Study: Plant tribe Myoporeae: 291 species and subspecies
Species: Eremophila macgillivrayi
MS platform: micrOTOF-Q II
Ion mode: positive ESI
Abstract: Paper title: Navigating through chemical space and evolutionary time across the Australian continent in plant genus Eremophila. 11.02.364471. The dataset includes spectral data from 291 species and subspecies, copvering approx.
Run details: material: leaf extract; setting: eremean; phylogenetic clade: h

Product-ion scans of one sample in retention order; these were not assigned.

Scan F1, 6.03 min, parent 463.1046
<peaks>
[83.044 5]
[287.052 10]
[299.182 5]
[313.070 64]
[314.076 12]
[325.059 10]
[339.074 7]
[343.081 100]
[344.089 12]
[345.071 7]
[353.112 14]
[367.082 38]
[368.068 11]
[379.081 15]
[381.134 5]
[385.082 8]
[391.075 7]
[397.087 23]
[409.088 26]
[410.090 14]
[427.100 24]
[428.130 8]
[445.115 26]
[446.125 7]
</peaks>

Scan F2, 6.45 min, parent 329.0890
<peaks>
[59.046 10]
[59.064 6]
[83.049 61]
[95.012 100]
[96.040 9]
[101.059 6]
[109.024 7]
[116.057 6]
[129.069 6]
[139.048 6]
[141.053 6]
[145.068 8]
[147.082 27]
[165.091 23]
[173.061 48]
[174.063 7]
[184.159 7]
[187.055 14]
[191.071 13]
[191.108 6]
[229.147 6]
</peaks>

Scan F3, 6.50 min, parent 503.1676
<peaks>
[85.030 19]
[87.041 6]
[97.027 8]
[122.044 5]
[130.096 5]
[137.058 100]
[138.065 10]
[161.061 15]
[163.085 7]
[175.074 77]
[176.081 7]
[187.074 11]
[199.078 9]
[251.110 5]
[279.101 18]
[280.107 7]
[280.144 8]
[291.093 22]
[292.080 6]
[292.134 8]
[311.127 37]
[311.244 5]
[312.123 12]
[323.125 30]
[324.120 11]
[325.150 6]
[337.180 5]
[463.962 5]
</peaks>

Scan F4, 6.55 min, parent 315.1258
<peaks>
[83.048 100]
[84.052 11]
[91.024 5]
[97.029 19]
[97.067 12]
[101.056 16]
[111.040 10]
[125.058 16]
[129.052 6]
[137.057 8]
[153.055 19]
[154.058 5]
[155.070 32]
[171.062 9]
[181.052 9]
[199.063 7]
[217.068 25]
[218.075 5]
</peaks>

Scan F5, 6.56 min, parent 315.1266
<peaks>
[81.069 5]
[83.048 100]
[85.024 3]
[95.049 8]
[97.030 14]
[97.066 16]
[101.058 5]
[111.042 13]
[115.070 4]
[125.060 19]
[137.059 7]
[139.037 5]
[145.095 5]
[153.057 8]
[155.068 27]
[171.061 12]
[181.051 8]
[199.067 3]
[201.105 4]
[217.068 15]
[218.071 5]
</peaks>

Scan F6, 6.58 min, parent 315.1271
<peaks>
[81.069 5]
[83.049 100]
[84.051 5]
[95.048 5]
[97.027 19]
[97.065 8]
[101.028 3]
[101.061 8]
[111.046 5]
[125.060 8]
[137.059 8]
[139.044 4]
[153.056 7]
[155.071 18]
[156.071 4]
[171.065 8]
[181.050 8]
[181.120 3]
[199.063 14]
[217.072 12]
</peaks>

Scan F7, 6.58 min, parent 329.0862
<peaks>
[59.048 5]
[83.049 62]
[84.051 10]
[91.057 3]
[95.013 100]
[101.059 4]
[101.082 4]
[102.059 4]
[119.083 7]
[129.072 5]
[135.119 5]
[145.060 16]
[147.081 26]
[163.072 4]
[165.090 27]
[166.092 4]
[171.078 4]
[173.058 63]
[174.063 10]
[191.068 8]
[192.084 3]
[211.113 3]
[229.123 3]
[247.131 3]
</peaks>

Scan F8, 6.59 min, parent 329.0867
<peaks>
[59.048 8]
[83.049 88]
[84.051 5]
[93.068 3]
[95.012 100]
[96.015 6]
[101.059 9]
[117.070 7]
[119.084 7]
[120.905 4]
[129.069 5]
[145.063 17]
[146.061 5]
[147.079 19]
[163.077 11]
[165.093 31]
[173.060 71]
[174.063 7]
[191.070 18]
[221.115 3]
[229.118 9]
</peaks>

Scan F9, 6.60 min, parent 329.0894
<peaks>
[59.052 6]
[83.049 80]
[84.051 5]
[95.013 100]
[96.015 6]
[101.065 3]
[105.067 7]
[117.071 3]
[137.097 7]
[145.065 11]
[147.081 25]
[163.080 6]
[165.094 37]
[166.090 5]
[173.060 77]
[174.062 10]
[191.069 15]
[192.073 4]
[211.114 3]
[229.120 4]
</peaks>

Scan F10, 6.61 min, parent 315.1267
<peaks>
[71.050 4]
[81.068 6]
[83.049 100]
[84.053 5]
[97.029 18]
[97.062 10]
[101.059 8]
[111.042 10]
[125.060 11]
[137.060 6]
[153.056 6]
[155.071 22]
[171.064 10]
[181.044 3]
[199.059 11]
[217.071 9]
</peaks>

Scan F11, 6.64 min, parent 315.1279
<peaks>
[83.049 100]
[84.054 5]
[85.065 3]
[97.029 15]
[97.065 10]
[101.060 3]
[111.042 6]
[125.061 16]
[137.059 10]
[153.056 11]
[155.070 20]
[171.063 10]
[181.048 5]
[199.059 15]
[217.071 12]
</peaks>

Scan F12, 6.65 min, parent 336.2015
<peaks>
[81.068 7]
[83.051 8]
[85.064 9]
[119.085 5]
[133.098 8]
[147.118 25]
[155.074 6]
[161.139 7]
[165.054 8]
[183.136 6]
[201.077 11]
[203.180 100]
[204.184 15]
</peaks>

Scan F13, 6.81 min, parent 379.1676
<peaks>
[81.071 5]
[83.049 100]
[84.054 3]
[136.118 4]
[144.097 4]
[164.107 8]
[167.115 4]
[190.121 10]
[192.105 7]
[193.107 5]
[216.108 12]
[216.158 4]
[217.110 4]
[218.083 12]
[220.091 6]
[233.132 7]
[234.119 4]
[235.097 4]
[236.090 49]
[237.095 5]
[242.083 6]
[246.073 7]
[260.090 14]
[262.104 22]
[264.085 38]
[265.091 6]
[272.159 5]
[280.143 5]
[281.112 18]
[282.119 4]
[288.093 7]
[298.148 5]
[326.146 9]
[327.128 3]
[361.181 4]
</peaks>

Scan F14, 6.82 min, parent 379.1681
<peaks>
[81.071 5]
[83.049 100]
[84.053 4]
[107.083 5]
[145.108 6]
[163.111 5]
[164.107 5]
[165.103 5]
[174.085 4]
[190.082 5]
[192.100 9]
[193.105 5]
[205.141 4]
[214.081 4]
[216.101 6]
[218.077 18]
[220.095 7]
[233.124 8]
[234.133 6]
[235.122 8]
[236.088 55]
[242.146 5]
[246.078 5]
[260.092 16]
[262.108 14]
[263.111 9]
[264.083 45]
[265.088 6]
[265.174 5]
[272.163 5]
[281.110 20]
[282.122 4]
[282.160 7]
[288.090 4]
[305.129 4]
[326.139 8]
</peaks>

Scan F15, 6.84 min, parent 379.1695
<peaks>
[81.068 5]
[83.049 100]
[84.057 6]
[148.076 8]
[154.042 4]
[163.114 5]
[166.088 4]
[190.088 10]
[192.101 17]
[194.096 4]
[214.084 4]
[216.100 10]
[218.079 22]
[219.097 4]
[220.097 6]
[226.983 4]
[232.093 6]
[233.129 6]
[234.113 7]
[235.113 5]
[236.092 45]
[246.070 6]
[251.081 4]
[260.093 9]
[260.138 6]
[262.105 17]
[263.110 6]
[264.087 38]
[265.091 8]
[279.137 4]
[281.112 7]
[282.110 4]
[288.094 8]
[298.149 4]
[326.144 8]
[344.144 6]
</peaks>

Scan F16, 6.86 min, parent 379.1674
<peaks>
[81.067 3]
[83.049 100]
[145.095 3]
[162.095 4]
[163.103 5]
[166.080 6]
[188.105 4]
[190.085 4]
[190.124 8]
[192.105 6]
[207.180 4]
[216.102 13]
[216.147 4]
[218.080 18]
[220.090 4]
[233.130 9]
[234.120 4]
[235.106 4]
[236.092 39]
[237.097 6]
[242.080 5]
[246.142 3]
[260.091 15]
[262.109 11]
[263.103 5]
[264.087 26]
[265.083 7]
[279.133 3]
[281.113 15]
[288.093 5]
[298.146 4]
[326.146 6]
[344.131 3]
</peaks>

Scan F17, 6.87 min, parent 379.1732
<peaks>
[81.066 5]
[83.048 100]
[84.051 5]
[148.072 9]
[154.048 5]
[182.143 4]
[188.106 4]
[192.102 14]
[216.107 10]
[218.083 10]
[220.104 5]
[222.076 6]
[233.127 13]
[234.095 4]
[234.149 6]
[235.105 5]
[236.099 25]
[237.088 7]
[242.081 9]
[246.079 5]
[260.093 11]
[261.124 9]
[262.105 16]
[264.086 27]
[265.081 4]
[281.116 10]
[288.100 7]
[302.125 4]
[326.180 4]
[327.165 4]
</peaks>

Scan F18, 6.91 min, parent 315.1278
<peaks>
[83.049 100]
[84.054 8]
[95.048 7]
[97.028 20]
[97.064 9]
[109.056 5]
[123.040 8]
[125.060 8]
[145.098 5]
[153.056 6]
[155.069 26]
[181.049 6]
[183.064 10]
[189.089 6]
[201.162 7]
[205.112 6]
[217.060 7]
</peaks>

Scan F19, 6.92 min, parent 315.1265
<peaks>
[81.067 6]
[83.049 100]
[91.069 4]
[95.051 4]
[97.029 22]
[97.062 5]
[101.061 3]
[125.059 9]
[131.079 3]
[133.069 4]
[137.060 11]
[138.063 4]
[143.092 5]
[145.098 5]
[153.052 4]
[155.071 23]
[181.051 4]
[183.067 6]
[199.058 6]
[201.163 8]
[205.098 4]
[217.068 10]
[219.097 4]
[245.122 4]
</peaks>

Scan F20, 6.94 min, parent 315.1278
<peaks>
[81.069 7]
[83.050 100]
[84.052 6]
[85.026 3]
[85.057 4]
[95.050 5]
[97.028 31]
[97.064 5]
[109.061 4]
[125.075 6]
[137.058 8]
[153.056 4]
[155.071 28]
[156.073 6]
[181.050 7]
[183.073 4]
[192.217 4]
[199.063 6]
[201.174 4]
[217.068 8]
[219.107 3]
[219.179 4]
</peaks>

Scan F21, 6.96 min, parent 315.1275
<peaks>
[71.050 6]
[81.068 4]
[83.049 100]
[84.054 8]
[95.064 8]
[97.029 16]
[97.066 7]
[101.067 4]
[111.044 8]
[125.059 12]
[129.027 4]
[135.123 4]
[137.061 16]
[139.034 3]
[145.101 9]
[153.055 8]
[155.069 26]
[156.071 4]
[168.134 3]
[171.070 4]
[181.050 6]
[189.093 4]
[189.126 3]
[201.168 4]
[217.067 10]
</peaks>

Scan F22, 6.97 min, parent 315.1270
<peaks>
[83.048 100]
[84.053 5]
[85.028 3]
[95.050 8]
[97.028 21]
[97.069 5]
[98.035 4]
[109.068 5]
[125.061 4]
[137.059 13]
[145.099 6]
[153.055 4]
[155.071 25]
[156.070 5]
[171.071 3]
[181.050 6]
[199.062 5]
[201.156 4]
[217.075 5]
</peaks>

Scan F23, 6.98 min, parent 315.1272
<peaks>
[83.049 100]
[84.051 5]
[95.047 6]
[97.028 25]
[97.064 10]
[101.057 4]
[109.063 4]
[125.058 9]
[129.012 4]
[137.060 9]
[145.103 5]
[153.057 9]
[155.071 36]
[156.073 4]
[181.048 7]
[201.166 6]
[215.103 3]
[217.093 8]
</peaks>

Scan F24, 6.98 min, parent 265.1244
<peaks>
[59.047 5]
[83.049 100]
[84.053 13]
[95.014 35]
[95.083 6]
[117.067 8]
[145.068 8]
[173.061 8]
</peaks>

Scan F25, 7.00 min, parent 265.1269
<peaks>
[79.068 4]
[83.050 100]
[84.054 9]
[93.068 5]
[95.012 51]
[96.020 4]
[117.075 3]
[119.084 4]
[145.064 16]
[147.098 4]
[149.055 3]
[156.102 4]
[163.076 4]
[165.089 8]
[173.061 12]
[174.135 4]
</peaks>

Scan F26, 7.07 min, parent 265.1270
<peaks>
[83.049 100]
[84.052 10]
[95.013 61]
[96.018 9]
[119.087 6]
[121.070 5]
[129.065 6]
[135.078 4]
[145.063 15]
[147.080 12]
[163.084 5]
[165.089 13]
[173.062 16]
[173.128 4]
</peaks>

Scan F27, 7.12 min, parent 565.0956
<peaks>
[85.036 7]
[105.020 9]
[109.030 8]
[127.038 17]
[159.029 9]
[177.051 8]
[207.065 5]
[281.317 6]
[317.066 100]
[318.073 25]
[370.108 5]
</peaks>

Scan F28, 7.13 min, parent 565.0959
<peaks>
[69.034 5]
[109.028 13]
[127.037 14]
[129.024 5]
[145.047 18]
[159.026 8]
[195.030 7]
[207.068 7]
[208.059 5]
[231.051 5]
[256.165 7]
[317.065 100]
[318.064 19]
</peaks>

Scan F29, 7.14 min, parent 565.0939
<peaks>
[85.028 12]
[97.039 5]
[109.025 16]
[127.042 17]
[145.048 13]
[159.028 9]
[208.071 8]
[231.049 7]
[317.065 100]
[318.070 28]
</peaks>

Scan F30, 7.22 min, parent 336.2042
<peaks>
[83.050 4]
[97.061 5]
[121.104 6]
[133.099 4]
[147.117 21]
[161.139 5]
[164.086 5]
[178.085 7]
[188.100 5]
[203.178 100]
[204.183 19]
[220.094 8]
</peaks>

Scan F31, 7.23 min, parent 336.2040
<peaks>
[81.068 5]
[83.048 17]
[109.115 4]
[133.109 4]
[147.115 18]
[203.178 100]
[204.181 20]
[237.118 4]
[251.157 5]
</peaks>

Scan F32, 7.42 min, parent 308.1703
<peaks>
[83.049 100]
[84.051 7]
[105.072 6]
[174.089 6]
[192.102 12]
[208.130 8]
[209.139 4]
[210.113 15]
</peaks>

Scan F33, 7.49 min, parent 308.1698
<peaks>
[81.069 4]
[83.049 100]
[84.053 4]
[105.070 4]
[123.082 4]
[192.100 13]
[208.133 7]
[210.111 12]
[234.134 4]
</peaks>

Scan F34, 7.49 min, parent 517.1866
<peaks>
[85.028 15]
[87.085 6]
[127.037 11]
[136.062 6]
[151.076 100]
[161.077 7]
[175.076 54]
[176.073 12]
[177.098 7]
[187.075 11]
[199.074 10]
[263.116 5]
[265.115 6]
[277.123 7]
[286.976 5]
[294.125 6]
[295.142 5]
[305.127 7]
[306.125 10]
[322.145 6]
[325.146 27]
[326.149 13]
[326.298 5]
[337.144 35]
[338.146 8]
[355.160 10]
[391.253 7]
[499.261 6]
</peaks>

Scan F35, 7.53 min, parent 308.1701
<peaks>
[72.044 6]
[81.067 5]
[83.048 100]
[84.050 5]
[93.073 5]
[105.063 3]
[119.085 6]
[121.096 3]
[122.062 5]
[126.055 6]
[140.081 5]
[149.127 3]
[150.089 4]
[152.071 11]
[154.084 3]
[163.114 5]
[168.099 14]
[174.075 3]
[192.100 14]
[193.108 3]
[206.113 5]
[206.144 3]
[208.132 28]
[208.167 5]
[209.134 4]
[210.114 39]
[211.113 11]
[212.103 3]
[234.112 7]
[272.150 4]
</peaks>

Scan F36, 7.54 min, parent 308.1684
<peaks>
[81.069 13]
[83.050 100]
[84.048 4]
[126.057 14]
[140.068 6]
[145.100 4]
[152.075 14]
[163.115 4]
[168.098 6]
[174.090 4]
[182.112 4]
[190.122 6]
[192.103 26]
[206.124 6]
[208.132 22]
[210.112 40]
[211.114 10]
[216.098 5]
</peaks>

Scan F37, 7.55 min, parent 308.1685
<peaks>
[81.074 4]
[83.048 100]
[84.052 6]
[121.099 4]
[126.055 15]
[128.075 3]
[140.069 3]
[140.100 3]
[145.059 4]
[150.092 6]
[152.072 8]
[153.077 5]
[163.108 6]
[168.101 9]
[188.103 4]
[190.120 11]
[192.100 16]
[193.110 4]
[206.114 7]
[208.134 23]
[209.135 3]
[210.112 38]
[211.112 8]
[216.103 5]
[234.115 4]
[272.158 3]
</peaks>

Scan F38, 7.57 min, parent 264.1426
<peaks>
[81.069 3]
[83.049 100]
[84.052 10]
[93.066 3]
[120.081 10]
[124.074 5]
[148.074 14]
[149.075 3]
[164.111 3]
[166.081 4]
[228.137 3]
</peaks>

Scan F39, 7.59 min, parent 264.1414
<peaks>
[83.049 100]
[84.053 10]
[93.068 5]
[95.015 4]
[105.069 5]
[120.081 12]
[148.076 17]
[166.087 4]
</peaks>

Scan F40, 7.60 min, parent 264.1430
<peaks>
[79.065 4]
[81.072 5]
[83.049 100]
[84.049 3]
[105.069 5]
[109.062 3]
[120.078 12]
[145.061 3]
[145.107 3]
[148.075 20]
[164.108 5]
[166.086 4]
</peaks>
